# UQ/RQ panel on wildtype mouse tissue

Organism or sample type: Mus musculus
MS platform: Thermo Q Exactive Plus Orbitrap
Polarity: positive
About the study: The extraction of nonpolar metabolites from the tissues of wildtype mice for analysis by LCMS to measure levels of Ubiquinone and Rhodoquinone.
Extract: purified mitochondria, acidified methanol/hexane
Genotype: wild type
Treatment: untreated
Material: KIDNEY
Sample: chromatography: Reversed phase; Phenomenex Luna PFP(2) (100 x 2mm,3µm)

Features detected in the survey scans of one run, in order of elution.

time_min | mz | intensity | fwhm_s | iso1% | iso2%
9.73 | 846.960 | 1.5e5 | 2 | - | -
9.73 | 874.730 | 1.4e5 | 2 | 46 | -
9.73 | 848.954 | 1.3e5 | 2 | - | -
9.73 | 867.980 | 1.3e5 | 1 | 80 | -
9.73 | 804.453 | 1.3e5 | 2 | - | -
9.73 | 831.454 | 1.2e5 | 3 | - | -
9.73 | 614.362 | 1.1e5 | 2 | - | -
9.73 | 932.461 | 1.1e5 | 1 | - | -
9.73 | 914.455 | 9.4e4 | 2 | - | -
9.73 | 613.863 | 8.3e4 | 2 | - | -
9.73 | 800.541 | 8.0e4 | 1 | - | -
9.73 | 856.587 | 7.0e4 | 1 | - | -
9.73 | 947.520 | 6.7e4 | 0 | - | -
9.73 | 763.999 | 6.6e4 | 4 | - | -
9.73 | 994.393 | 6.3e4 | 2 | - | -
9.73 | 697.898 | 5.7e4 | 2 | - | -
9.73 | 872.459 | 1.4e5 | 1 | 63 | -
9.73 | 804.023 | 1.4e5 | 2 | - | -
9.73 | 901.475 | 1.3e5 | 3 | - | -
9.73 | 844.962 | 1.2e5 | 2 | - | -
9.73 | 861.970 | 1.2e5 | 2 | - | -
9.73 | 889.432 | 1.2e5 | 1 | - | -
9.73 | 941.444 | 1.1e5 | 2 | - | -
9.73 | 836.942 | 1.1e5 | 1 | - | -
9.73 | 928.447 | 9.7e4 | 1 | - | -
9.73 | 777.012 | 9.5e4 | 2 | - | -
9.73 | 874.970 | 8.4e4 | 2 | - | -
9.73 | 859.966 | 8.4e4 | 1 | - | -
9.73 | 832.960 | 8.2e4 | 2 | - | -
9.73 | 837.967 | 8.0e4 | 2 | - | -
9.73 | 858.596 | 7.9e4 | 2 | - | -
9.73 | 604.858 | 7.5e4 | 2 | - | -
9.73 | 787.004 | 7.2e4 | 1 | - | -
9.73 | 915.952 | 7.1e4 | 1 | - | -
9.73 | 918.944 | 6.9e4 | 1 | - | -
9.73 | 888.962 | 6.8e4 | 1 | - | -
9.73 | 919.943 | 6.6e4 | 2 | - | -
9.73 | 698.900 | 6.2e4 | 1 | - | -
9.73 | 721.561 | 5.7e4 | 3 | - | -
9.73 | 600.354 | 5.2e4 | 2 | - | -
9.73 | 758.427 | 5.2e4 | 2 | - | -
9.73 | 764.980 | 4.3e4 | 3 | - | -
9.74 | 730.571 | 1.5e5 | 4 | 61 | -
9.74 | 798.010 | 1.5e5 | 1 | 82 | -
9.74 | 783.992 | 1.5e5 | 2 | - | -
9.74 | 944.494 | 1.4e5 | 10 | - | -
9.74 | 881.462 | 1.4e5 | 1 | - | -
9.74 | 830.450 | 1.3e5 | 2 | - | -
9.74 | 879.970 | 1.3e5 | 1 | 133 | -
9.74 | 862.974 | 1.2e5 | 2 | 165 | -
9.74 | 882.964 | 1.2e5 | 1 | - | -
9.74 | 849.974 | 1.2e5 | 1 | - | -
9.74 | 903.472 | 1.2e5 | 2 | - | -
9.74 | 855.971 | 1.1e5 | 2 | - | -
9.74 | 790.235 | 1.1e5 | 4 | - | -
9.74 | 811.015 | 1.0e5 | 1 | - | -
9.74 | 605.549 | 9.9e4 | 3 | 47 | -
9.74 | 710.512 | 9.5e4 | 5 | - | -
9.74 | 940.436 | 9.2e4 | 1 | - | -
9.74 | 779.013 | 9.1e4 | 3 | - | -
9.74 | 772.990 | 8.4e4 | 2 | - | -
9.74 | 831.984 | 6.7e4 | 1 | - | -
9.74 | 884.948 | 6.7e4 | 1 | - | -
9.74 | 769.999 | 6.0e4 | 1 | - | -
9.74 | 715.510 | 5.9e4 | 4 | - | -
9.74 | 759.442 | 5.9e4 | 1 | - | -
9.74 | 735.711 | 4.5e4 | 3 | - | -
9.74 | 761.446 | 4.4e4 | 1 | - | -
9.74 | 602.201 | 4.0e4 | 3 | - | -
9.74 | 891.464 | 1.6e5 | 2 | - | -
9.74 | 890.452 | 1.4e5 | 2 | - | -
9.74 | 905.468 | 1.2e5 | 1 | - | -
9.74 | 792.012 | 1.2e5 | 3 | - | -
9.74 | 882.447 | 1.2e5 | 2 | - | -
9.74 | 871.980 | 1.1e5 | 2 | - | -
9.74 | 917.458 | 8.3e4 | 4 | - | -
9.74 | 779.994 | 7.3e4 | 2 | - | -
9.74 | 906.958 | 6.8e4 | 1 | - | -
9.74 | 801.014 | 5.5e4 | 2 | - | -
9.74 | 614.868 | 5.4e4 | 3 | - | -
9.74 | 652.415 | 5.0e4 | 1 | - | -
9.74 | 603.199 | 4.1e4 | 1 | - | -
9.74 | 790.017 | 1.4e5 | 3 | - | -
9.74 | 799.447 | 1.4e5 | 2 | - | -
9.74 | 787.635 | 1.3e5 | 1 | - | -
9.74 | 832.456 | 1.2e5 | 2 | - | -
9.74 | 816.014 | 1.0e5 | 1 | - | -
9.74 | 869.974 | 1.0e5 | 2 | - | -
9.74 | 771.496 | 9.4e4 | 1 | - | -
9.74 | 768.983 | 8.9e4 | 2 | - | -
9.74 | 860.975 | 8.2e4 | 2 | - | -
9.74 | 926.478 | 7.5e4 | 1 | - | -
9.74 | 912.504 | 1.1e5 | 2 | - | -
9.74 | 915.451 | 1.0e5 | 1 | - | -
9.74 | 875.972 | 7.1e4 | 0 | - | -
9.74 | 956.406 | 7.1e4 | 1 | - | -
9.75 | 753.545 | 1.4e5 | 4 | - | -
9.75 | 910.506 | 1.4e5 | 0 | - | -
9.75 | 874.479 | 1.2e5 | 8 | - | -
9.75 | 848.962 | 5.5e4 | 1 | - | -
9.75 | 826.471 | 1.2e5 | 1 | - | -
9.75 | 878.485 | 8.0e4 | 1 | - | -
9.75 | 901.469 | 1.1e5 | 1 | - | -
9.75 | 771.507 | 9.8e4 | 2 | - | -
9.75 | 862.984 | 4.9e4 | 1 | - | -
9.75 | 805.012 | 9.1e4 | 1 | - | -
9.75 | 606.372 | 6.2e4 | 2 | - | -
9.76 | 897.498 | 8.0e4 | 3 | - | -
9.76 | 862.637 | 4.9e4 | 3 | - | -
9.76 | 845.457 | 8.2e4 | 1 | - | -
9.76 | 804.443 | 6.1e4 | 1 | - | -
9.76 | 799.549 | 5.4e4 | 1 | - | -
9.76 | 792.903 | 4.3e4 | 1 | - | -
9.76 | 881.489 | 7.9e4 | 1 | - | -
9.76 | 790.045 | 5.0e4 | 1 | - | -
9.76 | 848.606 | 4.9e4 | 1 | - | -
9.76 | 785.001 | 1.1e5 | 1 | - | -
9.76 | 831.564 | 8.8e4 | 5 | - | -
9.76 | 898.472 | 5.6e4 | 2 | - | -
9.76 | 786.015 | 6.0e4 | 3 | - | -
9.76 | 844.451 | 1.2e5 | 2 | - | -
9.76 | 865.436 | 1.2e5 | 12 | - | -
9.76 | 778.022 | 5.7e4 | 1 | - | -
9.77 | 802.464 | 1.1e5 | 2 | - | -
9.77 | 610.336 | 6.0e4 | 3 | - | -
9.77 | 711.509 | 4.9e4 | 1 | - | -
9.77 | 740.249 | 1.1e5 | 15 | 80 | -
9.77 | 840.449 | 9.4e4 | 1 | - | -
9.77 | 845.471 | 7.5e4 | 1 | - | -
9.77 | 636.389 | 6.1e4 | 6 | - | -
9.77 | 731.579 | 4.4e4 | 6 | - | -
9.77 | 800.536 | 4.3e4 | 1 | - | -
9.77 | 932.477 | 4.1e4 | 1 | - | -
9.77 | 891.447 | 8.3e4 | 2 | - | -
9.77 | 910.510 | 1.2e5 | 1 | - | -
9.77 | 945.493 | 9.1e4 | 6 | 68 | -
9.77 | 795.007 | 6.3e4 | 1 | - | -
9.77 | 897.488 | 5.7e4 | 2 | - | -
9.77 | 918.483 | 4.9e4 | 1 | - | -
9.77 | 801.018 | 4.1e4 | 1 | - | -
9.77 | 736.444 | 3.9e4 | 3 | - | -
9.77 | 895.498 | 1.1e5 | 2 | - | -
9.77 | 802.479 | 1.0e5 | 2 | 66 | -
9.77 | 701.560 | 6.9e4 | 11 | - | -
9.77 | 826.469 | 6.5e4 | 1 | - | -
9.77 | 771.596 | 4.5e4 | 2 | - | -
9.78 | 740.305 | 1.0e5 | 14 | 117 | -
9.78 | 839.575 | 9.1e4 | 1 | - | -
9.78 | 906.465 | 9.1e4 | 2 | - | -
9.78 | 788.653 | 8.5e4 | 1 | - | -
9.78 | 800.676 | 5.2e4 | 15 | - | -
9.78 | 719.571 | 4.3e4 | 4 | - | -
9.78 | 912.553 | 8.3e4 | 2 | - | -
9.78 | 702.555 | 7.8e4 | 1 | - | -
9.78 | 889.580 | 6.6e4 | 1 | - | -
9.78 | 827.462 | 5.7e4 | 1 | - | -
9.78 | 648.387 | 3.9e4 | 4 | - | -
9.78 | 899.470 | 9.6e4 | 1 | - | -
9.78 | 896.486 | 7.8e4 | 1 | - | -
9.78 | 853.486 | 6.2e4 | 2 | - | -
9.78 | 624.350 | 5.3e4 | 6 | - | -
9.78 | 845.458 | 5.0e4 | 1 | - | -
9.78 | 790.035 | 5.0e4 | 1 | - | -
9.78 | 927.508 | 4.8e4 | 1 | - | -
9.78 | 922.495 | 4.7e4 | 4 | - | -
9.78 | 840.429 | 1.2e5 | 2 | - | -
9.78 | 799.676 | 9.4e4 | 15 | - | -
9.78 | 858.593 | 7.5e4 | 5 | - | -
9.78 | 921.492 | 4.9e4 | 1 | - | -
9.78 | 877.562 | 4.2e4 | 1 | - | -
9.78 | 734.301 | 4.2e4 | 1 | - | -
9.79 | 890.442 | 1.1e5 | 2 | - | -
9.79 | 825.454 | 9.3e4 | 1 | - | -
9.79 | 942.477 | 8.1e4 | 2 | - | -
9.79 | 947.493 | 5.3e4 | 2 | 88 | -
9.79 | 821.597 | 1.5e5 | 14 | - | -
9.79 | 856.439 | 8.9e4 | 2 | - | -
9.79 | 907.474 | 8.4e4 | 1 | - | -
9.79 | 796.447 | 9.8e4 | 2 | - | -
9.79 | 881.496 | 6.0e4 | 1 | - | -
9.79 | 822.442 | 1.4e5 | 4 | - | -
9.79 | 876.555 | 9.3e4 | 1 | - | -
9.79 | 859.561 | 5.6e4 | 1 | 84 | -
9.79 | 934.524 | 5.2e4 | 1 | - | -
9.79 | 773.005 | 4.3e4 | 1 | - | -
9.79 | 797.602 | 1.1e5 | 4 | - | -
9.79 | 860.434 | 7.7e4 | 4 | - | -
9.80 | 607.506 | 1.2e5 | 36 | 49 | -
9.80 | 893.450 | 8.5e4 | 1 | - | -
9.80 | 798.031 | 4.2e4 | 1 | - | -
9.80 | 855.432 | 6.7e4 | 1 | - | -
9.80 | 921.477 | 6.5e4 | 8 | - | -
9.80 | 818.468 | 4.1e4 | 2 | - | -
9.80 | 764.407 | 8.5e4 | 3 | 50 | -
9.80 | 797.447 | 8.2e4 | 2 | - | -
9.80 | 831.701 | 7.0e4 | 15 | - | -
9.80 | 926.491 | 6.0e4 | 2 | - | -
9.80 | 886.454 | 7.8e4 | 1 | - | -
9.81 | 827.477 | 5.0e4 | 2 | - | -
9.81 | 853.476 | 4.7e4 | 3 | - | -
9.81 | 892.464 | 9.7e4 | 1 | - | -
9.81 | 860.571 | 5.1e4 | 1 | - | -
9.81 | 903.455 | 4.6e4 | 1 | - | -
9.81 | 880.449 | 1.0e5 | 1 | - | -
9.81 | 873.476 | 4.5e4 | 1 | - | -
9.81 | 924.513 | 4.4e4 | 1 | - | -
9.81 | 954.457 | 4.4e4 | 1 | - | -
9.81 | 798.565 | 7.6e4 | 2 | - | -
9.81 | 970.471 | 8.2e4 | 1 | - | -
9.81 | 908.491 | 6.7e4 | 2 | - | -
9.81 | 967.486 | 5.8e4 | 3 | - | -
9.81 | 826.473 | 5.6e4 | 1 | - | -
9.82 | 859.427 | 1.1e5 | 5 | - | -
9.82 | 907.482 | 6.5e4 | 2 | - | -
9.82 | 806.263 | 4.7e4 | 2 | - | -
9.82 | 859.575 | 1.2e5 | 3 | - | -
9.82 | 929.613 | 1.1e5 | 2 | - | -
9.82 | 942.487 | 1.0e5 | 2 | - | -
9.82 | 734.301 | 4.2e4 | 8 | - | -
9.82 | 858.440 | 1.1e5 | 6 | - | -
9.82 | 849.477 | 7.5e4 | 2 | - | -
9.82 | 978.435 | 5.8e4 | 4 | 82 | -
9.82 | 843.452 | 5.4e4 | 2 | - | -
9.82 | 891.449 | 6.6e4 | 1 | - | -
9.82 | 845.551 | 4.1e4 | 2 | - | -
9.82 | 847.458 | 4.0e4 | 3 | - | -
9.83 | 964.489 | 6.4e4 | 1 | - | -
9.83 | 955.433 | 6.2e4 | 1 | - | -
9.83 | 823.605 | 4.5e4 | 2 | - | -
9.83 | 953.463 | 4.0e4 | 1 | - | -
9.83 | 787.651 | 1.5e5 | 2 | - | -
9.83 | 872.448 | 8.5e4 | 0 | - | -
9.83 | 895.494 | 4.9e4 | 1 | - | -
9.83 | 923.490 | 4.6e4 | 1 | - | -
9.83 | 870.465 | 6.9e4 | 2 | - | -
9.83 | 949.504 | 4.4e4 | 1 | - | -
9.83 | 970.466 | 7.2e4 | 8 | - | -
9.83 | 906.487 | 7.0e4 | 2 | - | -
9.83 | 926.517 | 6.5e4 | 2 | - | -
9.83 | 991.414 | 6.1e4 | 9 | - | -
9.83 | 964.480 | 6.1e4 | 2 | - | -
9.83 | 947.491 | 4.6e4 | 1 | - | -
9.83 | 913.592 | 4.3e4 | 1 | - | -
9.83 | 860.562 | 8.5e4 | 2 | - | -
9.83 | 963.484 | 6.1e4 | 7 | - | -
9.83 | 844.457 | 5.7e4 | 2 | - | -
9.83 | 931.451 | 5.3e4 | 4 | 74 | -
9.83 | 930.600 | 4.8e4 | 3 | - | -
9.83 | 792.341 | 4.0e4 | 1 | - | -
9.84 | 766.250 | 7.4e4 | 39 | - | -
9.84 | 823.458 | 6.3e4 | 2 | - | -
9.84 | 758.465 | 5.9e4 | 3 | - | -
9.84 | 890.606 | 5.3e4 | 1 | - | -
9.84 | 807.447 | 4.8e4 | 3 | - | -
9.84 | 986.455 | 4.8e4 | 2 | - | -
9.84 | 767.423 | 4.6e4 | 2 | - | -
9.84 | 857.417 | 1.5e5 | 6 | - | -
9.84 | 798.553 | 8.0e4 | 5 | - | -
9.84 | 961.477 | 8.0e4 | 5 | - | -
9.84 | 953.445 | 6.3e4 | 5 | - | -
9.84 | 968.490 | 6.0e4 | 3 | - | -
9.84 | 878.427 | 5.5e4 | 3 | - | -
9.84 | 972.463 | 5.4e4 | 2 | - | -
9.84 | 924.497 | 4.8e4 | 5 | - | -
9.84 | 937.452 | 1.5e5 | 10 | - | -
9.84 | 881.494 | 7.6e4 | 3 | - | -
9.84 | 886.461 | 7.0e4 | 1 | - | -
9.84 | 915.457 | 6.9e4 | 3 | - | -
9.84 | 988.467 | 5.6e4 | 8 | - | -
9.84 | 880.422 | 1.1e5 | 5 | - | -
9.84 | 814.686 | 9.9e4 | 9 | - | -
9.84 | 862.425 | 9.6e4 | 7 | 57 | -
9.84 | 872.476 | 7.7e4 | 1 | - | -
9.84 | 955.437 | 7.2e4 | 4 | - | -
9.84 | 718.570 | 6.1e4 | 7 | - | -
9.84 | 971.456 | 4.8e4 | 1 | - | -
9.84 | 940.456 | 1.2e5 | 13 | - | -
9.84 | 903.449 | 4.7e4 | 2 | - | -
9.85 | 825.476 | 6.0e4 | 4 | - | -
9.85 | 972.453 | 6.0e4 | 1 | 89 | -
9.85 | 962.474 | 5.1e4 | 2 | - | -
9.85 | 954.451 | 4.8e4 | 7 | - | -
9.85 | 766.829 | 4.5e4 | 2 | - | -
9.85 | 938.456 | 1.1e5 | 9 | - | -
9.85 | 740.743 | 7.7e4 | 1 | - | -
9.85 | 839.406 | 6.2e4 | 1 | - | -
9.85 | 998.487 | 5.5e4 | 8 | - | -
9.85 | 913.581 | 7.0e4 | 11 | - | -
9.85 | 968.498 | 6.4e4 | 2 | - | -
9.85 | 976.434 | 5.6e4 | 7 | - | -
9.85 | 847.474 | 4.4e4 | 2 | - | -
9.85 | 917.452 | 1.0e5 | 10 | - | -
9.85 | 979.425 | 6.0e4 | 2 | - | -
9.85 | 914.458 | 4.9e4 | 8 | - | -
9.85 | 800.533 | 4.1e4 | 3 | - | -
9.86 | 609.520 | 5.9e4 | 11 | - | -
9.86 | 931.436 | 5.0e4 | 3 | - | -
9.86 | 989.429 | 4.8e4 | 2 | - | -
9.86 | 896.469 | 1.2e5 | 4 | - | -
9.86 | 926.521 | 5.7e4 | 1 | - | -
9.86 | 795.460 | 4.2e4 | 3 | - | -
9.86 | 844.457 | 6.0e4 | 1 | - | -
9.86 | 845.548 | 4.8e4 | 1 | - | -
9.86 | 831.414 | 1.4e5 | 6 | - | -
9.86 | 899.466 | 8.9e4 | 9 | - | -
9.86 | 906.479 | 6.9e4 | 2 | - | -
9.86 | 838.422 | 9.1e4 | 6 | 71 | -
9.86 | 927.517 | 7.0e4 | 4 | - | -
9.87 | 939.458 | 1.0e5 | 12 | - | -
9.87 | 963.473 | 5.2e4 | 1 | - | -
9.87 | 993.407 | 4.5e4 | 3 | - | -
9.87 | 894.485 | 5.4e4 | 2 | - | -
9.87 | 915.464 | 4.7e4 | 4 | - | -
9.87 | 859.565 | 1.4e5 | 3 | - | -
9.87 | 898.464 | 1.1e5 | 8 | - | -
9.87 | 927.747 | 7.0e4 | 1 | - | -
9.87 | 823.444 | 6.2e4 | 1 | - | -
9.87 | 781.002 | 4.6e4 | 5 | - | -
9.87 | 846.455 | 4.3e4 | 3 | - | -
9.87 | 974.466 | 4.2e4 | 2 | - | -
9.87 | 902.568 | 1.3e5 | 6 | 46 | -
9.87 | 897.477 | 8.0e4 | 6 | - | -
9.87 | 891.471 | 6.0e4 | 1 | - | -
9.87 | 843.435 | 5.3e4 | 1 | - | -
9.87 | 872.446 | 8.2e4 | 2 | - | -
9.88 | 949.504 | 4.6e4 | 1 | - | -
9.88 | 925.511 | 8.0e4 | 15 | - | -
9.88 | 943.500 | 1.4e5 | 14 | - | -
9.88 | 942.487 | 1.4e5 | 10 | - | -
9.88 | 965.489 | 1.2e5 | 8 | 81 | -
9.88 | 806.445 | 5.9e4 | 7 | - | -
9.88 | 993.417 | 4.8e4 | 2 | - | -
9.88 | 913.449 | 6.8e4 | 5 | - | -
9.88 | 825.461 | 6.6e4 | 3 | - | -
9.88 | 964.477 | 5.5e4 | 2 | - | -
9.88 | 873.491 | 4.8e4 | 1 | - | -
9.88 | 971.465 | 4.1e4 | 3 | - | -
9.88 | 922.500 | 4.0e4 | 3 | 79 | -
9.88 | 872.472 | 6.2e4 | 7 | - | -
9.88 | 945.487 | 5.9e4 | 8 | 73 | -
9.88 | 823.461 | 4.6e4 | 2 | - | -
9.89 | 787.647 | 1.4e5 | 2 | - | -
9.89 | 849.467 | 6.9e4 | 5 | - | -
9.89 | 990.461 | 4.4e4 | 2 | - | -
9.89 | 855.425 | 6.3e4 | 1 | - | -
9.89 | 918.470 | 6.4e4 | 5 | - | -
9.89 | 878.426 | 4.8e4 | 3 | - | -
9.89 | 916.474 | 4.3e4 | 2 | - | -
9.89 | 907.484 | 5.6e4 | 2 | - | -
9.89 | 818.460 | 4.3e4 | 3 | - | -
9.90 | 840.430 | 1.5e5 | 1 | - | -
9.90 | 831.566 | 8.3e4 | 3 | - | -
9.90 | 842.452 | 6.7e4 | 10 | - | -
9.90 | 844.461 | 6.0e4 | 1 | - | -
9.90 | 979.434 | 5.4e4 | 6 | - | -
9.90 | 972.461 | 5.3e4 | 5 | - | -
9.90 | 873.477 | 4.4e4 | 1 | - | -
9.90 | 826.463 | 4.1e4 | 1 | - | -
9.90 | 655.559 | 3.9e4 | 1 | - | -
9.90 | 925.742 | 4.7e4 | 5 | - | -
9.90 | 927.766 | 6.9e4 | 2 | - | -
9.90 | 906.478 | 6.6e4 | 1 | - | -
9.90 | 858.454 | 7.3e4 | 3 | - | -
9.90 | 919.447 | 7.1e4 | 4 | - | -
9.90 | 908.488 | 7.0e4 | 6 | - | -
9.90 | 913.450 | 6.2e4 | 4 | - | -
9.90 | 978.426 | 6.1e4 | 5 | - | -
9.90 | 984.463 | 4.0e4 | 1 | - | -
9.90 | 975.410 | 1.1e5 | 10 | - | -
9.90 | 977.406 | 1.1e5 | 10 | - | -
9.90 | 748.421 | 5.5e4 | 7 | - | -
9.91 | 874.471 | 1.1e5 | 5 | - | -
9.91 | 890.467 | 1.0e5 | 13 | - | -
9.91 | 843.454 | 4.7e4 | 5 | - | -
9.91 | 894.517 | 4.3e4 | 1 | - | -
9.91 | 758.220 | 9.2e4 | 7 | - | -
9.91 | 802.454 | 7.0e4 | 10 | - | -
9.91 | 903.597 | 7.0e4 | 1 | - | -
9.91 | 755.566 | 4.1e4 | 5 | - | -
9.91 | 910.547 | 1.5e5 | 7 | - | -
9.91 | 861.458 | 5.7e4 | 1 | - | -
9.91 | 755.569 | 4.4e4 | 5 | - | -
9.91 | 852.546 | 3.9e4 | 2 | - | -
9.91 | 831.408 | 8.1e4 | 3 | - | -
9.91 | 978.432 | 5.8e4 | 4 | - | -
9.91 | 740.745 | 4.1e4 | 2 | - | -
9.92 | 891.473 | 6.9e4 | 6 | - | -
9.92 | 967.488 | 6.3e4 | 7 | - | -
9.92 | 807.447 | 4.2e4 | 4 | - | -
9.92 | 825.480 | 5.1e4 | 1 | - | -
9.92 | 955.451 | 4.5e4 | 1 | - | -
9.92 | 874.725 | 7.1e4 | 6 | - | -
9.92 | 897.483 | 6.4e4 | 2 | - | -
9.92 | 976.420 | 5.9e4 | 1 | - | -
9.92 | 795.457 | 5.0e4 | 5 | - | -
9.92 | 726.555 | 4.2e4 | 3 | - | -
9.92 | 764.406 | 4.2e4 | 4 | 47 | -
9.92 | 856.607 | 9.0e4 | 1 | - | -
9.92 | 953.452 | 4.3e4 | 2 | - | -
9.93 | 849.483 | 5.5e4 | 1 | - | -
